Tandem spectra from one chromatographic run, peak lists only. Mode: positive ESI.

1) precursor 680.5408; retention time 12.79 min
# ++, 4-15%
440.264; 197.100; 209.107; 591.349; 109.112; 665.532; 635.355; 367.252
# +++, 15-50%
552.404; 663.535; 608.469; 496.328; 553.402; 439.258; 664.547
# ++++, 50-100%
551.398; 495.328; 607.473

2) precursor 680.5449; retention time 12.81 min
# ++, 4-15%
665.554; 677.495; 440.259; 609.497; 195.124; 677.554; 349.118; 678.461; 97.073
# +++, 15-50%
663.544; 552.400; 664.537; 608.480; 496.331; 439.254
# ++++, 50-100%
607.470; 551.400; 495.331

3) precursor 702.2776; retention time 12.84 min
# +++, 15-50%
225.072; 285.046; 371.158; 563.581; 357.120; 373.140; 300.100; 430.152; 429.152; 167.077; 341.066; 360.073; 372.149
# ++++, 50-100%
355.115; 223.093; 359.074; 299.100; 356.118

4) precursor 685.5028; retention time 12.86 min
# +++, 15-50%
300.086; 117.105; 287.120; 133.105; 329.294; 552.440; 183.094; 610.504; 447.515
# ++++, 50-100%
177.140; 553.407; 609.455; 665.562; 498.342; 496.347; 361.061; 552.404; 440.264

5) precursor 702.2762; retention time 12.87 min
# ++, 4-15%
167.078; 357.120; 281.088; 300.106; 372.152; 224.092; 373.137; 303.063
# +++, 15-50%
223.093; 356.117; 285.050; 429.149; 360.076; 371.147; 225.077
# ++++, 50-100%
355.117; 299.100; 359.077

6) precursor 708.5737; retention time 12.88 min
# +++, 15-50%
355.114; 302.100; 301.100; 552.407; 299.102; 359.073; 496.329; 356.115; 563.576; 360.074
# ++++, 50-100%
357.115; 551.396; 495.333; 361.077; 358.113; 607.478; 287.042; 663.540

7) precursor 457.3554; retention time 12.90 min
# +++, 15-50%
354.142; 385.217; 193.111; 227.091; 284.111; 137.090; 268.121; 149.154; 325.126; 131.137; 401.357; 442.342
# ++++, 50-100%
399.358; 455.364; 171.101; 221.144; 286.189; 174.078

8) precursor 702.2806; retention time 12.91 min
# ++, 4-15%
167.078; 361.075; 373.134; 341.064; 301.100; 281.090
# +++, 15-50%
359.078; 223.093; 285.048; 356.119; 225.072; 371.151; 429.148; 357.116; 360.077; 300.104
# ++++, 50-100%
355.118; 299.102

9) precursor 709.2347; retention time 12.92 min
# ++, 4-15%
607.467; 363.073; 299.098; 551.409; 361.079; 663.546; 495.330; 301.092; 356.122; 355.127; 287.042; 282.091; 225.101; 223.095; 302.102
# +++, 15-50%
357.113; 358.121
# ++++, 50-100%
707.266

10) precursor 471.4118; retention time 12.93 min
# +++, 15-50%
335.197; 115.090; 313.231; 455.383; 137.080; 230.045; 154.900; 249.111; 299.056; 143.060; 245.201; 195.030; 253.137; 121.041; 312.186; 427.131; 149.125
# ++++, 50-100%
469.267

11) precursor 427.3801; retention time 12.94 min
# +++, 15-50%
181.100; 151.175; 139.088; 381.253; 412.176; 291.200; 105.002; 267.119; 278.177; 238.185; 209.108; 387.209; 141.116
# ++++, 50-100%
336.274; 381.281; 167.125; 254.139; 364.298

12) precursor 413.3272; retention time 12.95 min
# +++, 15-50%
227.043; 135.129
# ++++, 50-100%
355.316; 175.125; 274.230; 112.066; 323.247; 282.243; 282.179; 398.278; 177.114; 255.171; 259.206; 276.078; 266.172; 313.150; 370.266; 243.099

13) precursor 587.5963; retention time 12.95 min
# ++++, 50-100%
212.099; 411.293; 163.020; 174.030; 130.046; 318.115; 423.251; 391.301; 129.070; 295.225; 558.117; 253.056; 136.064; 145.118; 352.185; 342.200; 479.269; 157.049

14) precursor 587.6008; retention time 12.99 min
# ++++, 50-100%
195.127; 585.526; 219.131; 415.167; 201.060; 281.137; 102.079; 250.110; 221.210; 402.165; 129.075; 131.035; 585.458; 401.285; 585.574; 254.989; 248.017; 255.154

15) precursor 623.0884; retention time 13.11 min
# ++, 4-15%
269.977; 290.969; 476.050; 559.095; 374.017; 458.043; 135.096
# +++, 15-50%
478.056; 414.037; 456.059; 396.027; 541.089; 394.031; 416.028; 332.006; 352.008
# ++++, 50-100%
540.081; 558.093

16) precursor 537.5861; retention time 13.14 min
# ++, 4-15%
299.342; 535.400; 461.341; 273.187; 267.079; 158.990; 221.116
# +++, 15-50%
283.329; 281.336
# ++++, 50-100%
282.316

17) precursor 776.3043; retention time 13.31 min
# ++, 4-15%
430.149; 248.031; 373.144; 281.092; 167.079; 361.081; 429.141; 225.069; 415.097; 295.142
# +++, 15-50%
359.077; 299.106; 285.046; 223.098; 341.068; 371.155; 356.119
# ++++, 50-100%
355.119

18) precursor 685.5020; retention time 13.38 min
# ++++, 50-100%
248.025; 226.039; 609.493; 176.093; 683.538; 182.045; 683.618; 238.136; 283.177; 143.092; 350.062; 478.221; 408.207; 593.610; 125.079; 307.048; 137.076; 221.143

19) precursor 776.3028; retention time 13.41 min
# ++, 4-15%
300.106; 167.078; 357.120; 360.081; 373.143; 297.125; 430.153; 361.079
# +++, 15-50%
359.080; 371.154; 223.095; 356.121; 285.048; 429.147; 225.077; 372.158
# ++++, 50-100%
355.121; 299.106

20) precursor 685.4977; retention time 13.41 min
# +++, 15-50%
141.188; 192.134; 665.547; 149.003; 282.013; 553.425; 587.644; 625.382; 401.271; 200.058; 208.028; 329.252; 117.004
# ++++, 50-100%
248.031; 683.549; 552.406; 301.994; 609.485

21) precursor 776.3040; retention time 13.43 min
# ++, 4-15%
300.106; 225.074; 360.084; 167.078; 445.182; 281.092; 373.140; 361.081; 286.049
# +++, 15-50%
299.105; 359.079; 371.154; 356.122; 223.096; 285.050; 429.149; 357.118
# ++++, 50-100%
355.121

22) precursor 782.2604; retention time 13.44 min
# +++, 15-50%
373.157; 300.108; 361.080; 301.102; 359.113; 360.075; 285.043; 167.080; 431.147; 224.094; 359.082; 432.151
# ++++, 50-100%
357.119; 299.106; 355.124; 356.118; 358.118; 372.152

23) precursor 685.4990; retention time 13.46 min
# +++, 15-50%
511.239; 225.057; 473.090; 411.337
# ++++, 50-100%
665.553; 248.023; 226.042; 609.487; 553.417; 552.407; 666.558; 496.346; 497.337; 608.483; 610.476; 359.065; 554.423; 396.663

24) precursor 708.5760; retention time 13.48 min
# ++, 4-15%
226.046; 705.580; 609.497; 357.105; 493.145; 503.192; 583.102; 440.269
# +++, 15-50%
496.347; 552.418; 664.548; 248.029; 439.268
# ++++, 50-100%
607.474; 551.406; 495.336; 663.553; 608.479

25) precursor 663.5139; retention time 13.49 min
# ++, 4-15%
248.025; 608.482; 497.340; 553.401; 209.105; 401.213; 384.194; 441.267; 147.138; 429.228
# +++, 15-50%
551.405; 439.270; 607.479; 496.340; 552.415; 383.196; 440.273
# ++++, 50-100%
495.339

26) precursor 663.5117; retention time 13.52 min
# ++, 4-15%
383.198; 497.358; 473.059; 283.302; 327.131; 237.149; 553.406; 661.552
# +++, 15-50%
439.273; 248.025; 607.475; 552.421; 440.266; 496.345; 608.476
# ++++, 50-100%
495.337; 551.407

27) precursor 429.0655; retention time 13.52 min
# ++, 4-15%
266.042; 427.355; 223.041; 336.274; 386.227; 337.269; 209.105; 248.121; 426.417; 409.333
# +++, 15-50%
226.042; 204.028; 240.057; 182.045; 137.090; 249.029
# ++++, 50-100%
248.027; 222.045

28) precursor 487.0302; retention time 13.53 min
# ++, 4-15%
204.030; 226.042; 182.038; 249.026; 405.352; 342.091; 485.487; 134.032; 202.092; 444.412; 472.204; 217.181; 217.113; 400.178; 440.305; 181.070
# +++, 15-50%
222.045
# ++++, 50-100%
248.028

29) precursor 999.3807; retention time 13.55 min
# ++, 4-15%
285.055; 430.158; 224.098; 361.082; 248.024
# +++, 15-50%
359.080; 429.151; 356.121; 372.152; 445.183; 446.187; 357.121; 223.097; 373.147; 300.107
# ++++, 50-100%
355.125; 371.156; 299.103

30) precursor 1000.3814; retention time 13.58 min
# ++, 4-15%
373.139; 431.150; 301.104; 167.079; 300.108; 225.095; 360.088
# +++, 15-50%
299.105; 357.117; 356.125; 429.153; 359.083; 372.157; 430.150; 223.096; 445.190
# ++++, 50-100%
355.123; 371.157

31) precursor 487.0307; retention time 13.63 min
# ++, 4-15%
249.027; 226.044; 239.134; 272.149; 484.579; 450.387; 221.145; 135.101; 341.207; 413.240; 223.046; 261.184; 485.457; 263.139; 270.293; 451.071
# +++, 15-50%
222.042
# ++++, 50-100%
248.027

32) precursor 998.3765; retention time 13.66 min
# ++, 4-15%
285.058; 225.084; 341.074; 301.112; 431.145; 226.047; 300.096; 429.113
# +++, 15-50%
223.089; 359.080; 357.127; 248.030; 299.106; 429.152; 356.121; 360.072
# ++++, 50-100%
355.122; 371.156

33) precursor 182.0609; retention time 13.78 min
# ++, 4-15%
155.074; 109.064; 137.064; 122.121; 126.070; 180.136; 100.124; 153.131; 108.079
# +++, 15-50%
136.059; 108.059
# ++++, 50-100%
154.074

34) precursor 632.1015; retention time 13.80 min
# ++, 4-15%
249.030; 226.040; 407.087; 366.208; 275.169
# +++, 15-50%
222.052
# ++++, 50-100%
248.029

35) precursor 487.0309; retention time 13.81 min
# ++, 4-15%
226.043; 204.030; 182.046; 163.140; 450.412; 444.407; 249.027; 272.067; 325.203; 298.153; 155.080; 166.107; 201.038; 485.428
# +++, 15-50%
222.045
# ++++, 50-100%
248.028

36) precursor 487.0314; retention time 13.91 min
# ++, 4-15%
226.044; 204.033; 182.046; 249.037; 485.426; 227.129; 485.318; 450.410
# +++, 15-50%
222.044
# ++++, 50-100%
248.029

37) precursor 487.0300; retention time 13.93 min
# ++, 4-15%
249.033; 182.048; 213.034
# +++, 15-50%
222.046; 226.042
# ++++, 50-100%
248.028

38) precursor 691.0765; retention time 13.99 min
# ++, 4-15%
474.068; 226.048; 222.048; 689.551; 264.005; 451.084; 183.046; 249.024; 491.079; 123.059; 475.063; 310.094; 358.003; 314.135; 133.004; 465.063
# ++++, 50-100%
248.031; 473.067

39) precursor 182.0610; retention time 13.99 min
# ++, 4-15%
137.065; 155.075; 124.114; 147.103; 170.116; 138.065; 164.138
# +++, 15-50%
108.059
# ++++, 50-100%
154.073; 136.060

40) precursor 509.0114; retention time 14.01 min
# ++, 4-15%
249.037; 182.044; 204.037; 205.037; 177.099; 226.045; 247.136; 223.049; 237.189; 371.222; 425.915; 209.153; 247.994; 133.004; 181.035; 459.879
# +++, 15-50%
222.047
# ++++, 50-100%
248.030

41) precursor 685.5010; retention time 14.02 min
# ++, 4-15%
474.069; 305.997; 249.031; 374.003; 448.087; 682.227; 423.961; 366.112; 264.003; 225.086; 134.007; 288.023; 219.032; 629.563; 620.305; 335.160
# +++, 15-50%
473.067
# ++++, 50-100%
248.029

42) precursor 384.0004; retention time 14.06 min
# ++, 4-15%
223.053; 240.055; 250.047; 224.051; 213.031; 336.286; 200.067; 191.052; 315.247; 203.045; 260.202
# +++, 15-50%
182.046; 249.032; 204.032
# ++++, 50-100%
222.047; 248.027

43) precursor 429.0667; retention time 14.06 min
# ++, 4-15%
249.030; 158.986; 240.064; 427.367; 183.057; 427.424
# +++, 15-50%
204.032; 182.048; 226.044
# ++++, 50-100%
248.028; 222.047

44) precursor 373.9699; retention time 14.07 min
# ++, 4-15%
213.034; 249.050; 243.996; 223.052; 222.008; 226.039; 301.210; 233.062; 371.228; 205.036; 268.115; 284.312; 173.099
# +++, 15-50%
182.046; 204.031; 240.056
# ++++, 50-100%
222.045; 248.027

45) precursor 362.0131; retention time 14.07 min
# ++, 4-15%
249.029; 240.055; 223.049; 226.994; 205.039; 158.997
# +++, 15-50%
226.045; 182.049; 204.031
# ++++, 50-100%
248.029; 222.048

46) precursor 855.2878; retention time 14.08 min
# ++, 4-15%
590.133
# +++, 15-50%
356.125; 355.126; 474.066; 473.071; 299.126; 531.045; 371.166; 357.130; 303.066; 360.087; 359.081; 430.159; 300.114; 851.667; 591.034; 313.209
# ++++, 50-100%
248.032

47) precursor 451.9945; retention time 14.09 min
# ++, 4-15%
182.048; 165.073; 131.029; 118.104; 321.195; 185.121; 270.074; 133.030; 240.056; 176.063; 112.090; 450.481; 176.086; 221.158; 314.108; 352.187
# +++, 15-50%
222.045
# ++++, 50-100%
248.029

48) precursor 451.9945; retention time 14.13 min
# ++, 4-15%
182.045; 249.030; 247.816; 393.282; 390.943; 165.021; 317.187; 199.024; 249.138; 252.195; 261.084; 449.193; 337.281; 283.155
# +++, 15-50%
222.047; 204.031; 131.026
# ++++, 50-100%
248.032

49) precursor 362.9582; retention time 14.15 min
# ++, 4-15%
249.029; 226.987; 240.063; 250.041
# +++, 15-50%
222.047; 204.032; 226.046; 182.042; 158.989
# ++++, 50-100%
248.030

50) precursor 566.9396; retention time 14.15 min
# ++, 4-15%
222.045; 249.037; 384.028
# ++++, 50-100%
226.988; 248.029; 158.989

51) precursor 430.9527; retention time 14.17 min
# ++, 4-15%
226.047; 204.031; 240.061; 137.093; 267.224; 285.072; 247.177; 223.046; 294.017; 211.140
# +++, 15-50%
222.046; 248.032; 182.047
# ++++, 50-100%
158.989; 226.987

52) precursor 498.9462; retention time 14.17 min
# ++, 4-15%
222.047; 249.034; 250.036
# +++, 15-50%
226.986; 158.988
# ++++, 50-100%
248.030

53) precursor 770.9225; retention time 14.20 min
# ++, 4-15%
158.988; 294.984; 227.992
# +++, 15-50%
362.985; 430.982
# ++++, 50-100%
226.988

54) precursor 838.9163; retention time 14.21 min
# ++, 4-15%
294.988; 158.988; 498.981; 566.986
# +++, 15-50%
362.985; 430.983
# ++++, 50-100%
226.988

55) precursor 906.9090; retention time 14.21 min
# ++, 4-15%
158.990; 294.989; 566.980; 431.990; 634.991
# +++, 15-50%
498.980
# ++++, 50-100%
226.988; 362.984; 430.983

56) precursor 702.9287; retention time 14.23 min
# ++, 4-15%
564.599; 430.984; 294.988
# +++, 15-50%
563.597; 158.989; 362.985
# ++++, 50-100%
226.988

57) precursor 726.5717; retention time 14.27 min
# ++, 4-15%
239.273; 473.065; 603.586; 163.176; 138.998; 264.008; 427.293; 182.051
# +++, 15-50%
564.599; 589.618; 586.581; 120.988; 684.591
# ++++, 50-100%
164.033; 585.579; 563.596; 248.028; 683.573

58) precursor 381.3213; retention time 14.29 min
# ++, 4-15%
248.028; 180.128; 265.199; 236.166; 222.047; 225.198; 280.229; 337.283; 224.126; 293.226
# +++, 15-50%
279.217; 292.221; 126.112; 178.114; 112.095
# ++++, 50-100%
291.217; 336.281; 234.149

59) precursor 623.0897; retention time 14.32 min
# ++, 4-15%
394.039; 416.041; 332.005; 290.979; 541.093; 458.070; 126.012; 287.997; 310.008; 330.010; 311.999; 291.988
# +++, 15-50%
558.107; 478.072; 456.061; 476.070; 414.048
# ++++, 50-100%
540.097

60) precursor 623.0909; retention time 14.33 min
# ++, 4-15%
394.035; 416.041; 414.046; 458.063; 332.007; 352.017; 479.072; 396.030; 289.993; 291.985; 354.016; 353.007
# +++, 15-50%
478.066; 476.073; 456.060; 558.109; 541.100
# ++++, 50-100%
540.096

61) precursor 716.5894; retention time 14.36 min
# ++, 4-15%
311.306; 121.123; 123.138; 265.288; 177.195; 339.348; 578.631; 109.115; 395.083; 713.684; 618.718; 111.130; 198.116; 107.102; 296.254
# +++, 15-50%
577.611
# ++++, 50-100%
575.591; 576.594

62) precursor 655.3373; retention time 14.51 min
# ++, 4-15%
284.160; 475.072; 628.736; 287.986; 301.082; 563.073; 103.065; 355.259; 470.417; 142.095; 279.044; 323.203; 184.100; 359.272; 397.407; 169.147; 173.081
# ++++, 50-100%
655.334

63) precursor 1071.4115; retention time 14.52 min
# ++, 4-15%
423.124; 756.203; 208.074; 624.100; 259.061; 251.160; 365.135; 758.182; 156.094; 143.043; 743.654; 922.830; 225.033
# +++, 15-50%
567.193; 244.053; 127.050
# ++++, 50-100%
243.048; 405.115

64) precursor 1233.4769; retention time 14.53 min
# ++, 4-15%
406.110; 784.992; 738.012; 261.066; 919.753; 568.207; 95.056; 677.906; 1014.169; 729.250; 518.935; 488.049; 316.167; 385.052; 803.099
# +++, 15-50%
405.112; 567.191
# ++++, 50-100%
243.048

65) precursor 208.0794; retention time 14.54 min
# ++, 4-15%
144.054; 164.107; 107.054; 117.063; 168.128; 164.061; 138.066; 189.133; 193.148
# +++, 15-50%
116.058; 180.082; 162.070
# ++++, 50-100%
208.080

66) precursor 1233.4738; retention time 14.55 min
# ++, 4-15%
244.052; 891.310; 1012.599; 178.106; 127.048; 325.140; 1002.773; 260.117; 1008.538; 917.003; 497.263; 225.026
# +++, 15-50%
567.183; 261.062; 406.107; 729.261
# ++++, 50-100%
243.047; 405.119

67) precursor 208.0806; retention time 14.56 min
# ++, 4-15%
180.085; 144.056; 164.093; 145.059; 147.029; 137.976; 118.077; 134.073; 120.056; 105.045; 107.058; 135.982; 149.079; 154.057; 119.055
# +++, 15-50%
116.062; 162.071
# ++++, 50-100%
208.079

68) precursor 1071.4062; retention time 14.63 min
# ++, 4-15%
98.989; 261.066; 729.244; 568.179; 853.727
# +++, 15-50%
244.052; 406.123; 567.183
# ++++, 50-100%
243.050; 405.118

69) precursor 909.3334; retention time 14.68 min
# ++, 4-15%
245.053; 679.141; 244.054; 598.859; 212.122; 142.953; 98.991; 849.083; 149.014; 243.127; 127.055; 523.966; 145.065; 261.060; 567.126; 167.139
# +++, 15-50%
405.116
# ++++, 50-100%
243.047

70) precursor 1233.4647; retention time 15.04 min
# ++, 4-15%
622.088; 261.058; 225.035; 1216.438; 423.128; 488.219; 325.139; 290.127; 406.130; 909.346; 244.049; 891.313; 568.190; 730.285
# +++, 15-50%
729.249; 567.177
# ++++, 50-100%
243.048; 405.114

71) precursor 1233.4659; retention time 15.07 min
# ++, 4-15%
406.121; 260.113; 1216.508; 729.255; 797.662; 423.130; 891.328; 585.212; 568.198; 98.991; 622.074; 245.052; 1169.812; 920.962
# +++, 15-50%
567.180; 290.126
# ++++, 50-100%
243.048; 405.117

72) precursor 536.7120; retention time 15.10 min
# ++, 4-15%
225.034; 98.996; 207.023; 127.051; 226.057; 338.192; 261.065; 489.215; 394.996; 280.146; 325.051; 343.999; 319.693
# +++, 15-50%
326.156; 327.161; 405.119; 488.216
# ++++, 50-100%
243.048

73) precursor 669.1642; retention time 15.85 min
# ++, 4-15%
420.119; 320.093; 556.122; 244.141; 389.189; 238.172; 220.118; 225.112; 330.190; 585.069; 291.044; 514.580; 288.118; 547.256; 95.036; 258.178
# +++, 15-50%
623.083
# ++++, 50-100%
622.089

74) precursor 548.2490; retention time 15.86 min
# ++, 4-15%
342.146; 372.098; 368.172; 484.971; 306.172; 278.113; 167.094; 235.169; 355.136; 453.225; 351.102; 123.076; 181.129; 148.132; 481.883
# +++, 15-50%
387.178
# ++++, 50-100%
386.178; 342.183

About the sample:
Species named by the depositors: Colostethus panamansis
Instrument: maXis
Extract: ethyl acetate
Setting: ventral skin
Medium: R2A broth
Study: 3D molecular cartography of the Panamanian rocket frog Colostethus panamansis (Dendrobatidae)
